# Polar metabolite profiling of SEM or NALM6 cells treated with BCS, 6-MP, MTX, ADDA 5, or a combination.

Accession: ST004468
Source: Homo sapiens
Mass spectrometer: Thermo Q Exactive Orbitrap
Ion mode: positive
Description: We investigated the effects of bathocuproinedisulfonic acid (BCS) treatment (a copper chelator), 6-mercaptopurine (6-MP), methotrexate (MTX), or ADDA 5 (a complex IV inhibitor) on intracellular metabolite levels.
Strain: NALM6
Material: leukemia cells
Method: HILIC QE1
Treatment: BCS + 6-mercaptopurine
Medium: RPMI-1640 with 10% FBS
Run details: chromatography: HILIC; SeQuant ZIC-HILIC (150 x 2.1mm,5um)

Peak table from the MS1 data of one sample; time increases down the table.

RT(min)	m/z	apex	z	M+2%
13.20	185.055	7.2e4	-	-
13.20	286.055	6.9e4	-	-
13.20	329.061	6.8e4	-	-
13.20	255.097	6.3e4	-	-
13.20	158.986	6.0e4	-	-
13.20	113.963	5.9e4	-	-
13.20	158.044	5.9e4	-	-
13.20	124.050	5.0e4	-	-
13.20	126.093	4.5e4	-	-
13.20	199.015	4.4e4	-	-
13.20	227.066	4.0e4	-	-
13.20	230.027	4.0e4	-	-
13.20	168.069	3.9e4	-	-
13.20	181.014	3.6e4	-	-
13.20	159.076	3.4e4	-	-
13.23	147.076	4.8e5	-	-
13.23	360.032	2.1e5	1	-
13.23	184.073	1.5e5	-	-
13.23	367.134	1.1e5	-	-
13.23	258.109	1.0e5	-	-
13.23	119.085	8.5e4	-	-
13.23	246.181	8.1e4	-	-
13.23	194.044	7.4e4	-	-
13.23	665.127	5.6e4	-	-
13.23	124.096	4.0e4	-	-
13.23	173.092	3.4e4	-	-
13.23	240.050	2.9e4	-	-
13.23	224.055	2.8e4	-	-
13.25	366.040	9.3e4	-	-
13.36	154.123	5.4e4	-	-
13.36	191.076	3.3e4	-	-
13.39	99.079	5.1e5	1	-
13.39	132.077	1.1e5	-	-
13.39	258.109	1.1e5	-	-
13.39	132.065	3.2e4	-	-
13.42	74.096	9.4e5	-	-
13.42	147.112	8.7e5	1	-
13.42	98.071	6.9e5	-	-
13.42	137.103	5.5e5	-	-
13.42	83.060	3.4e5	-	-
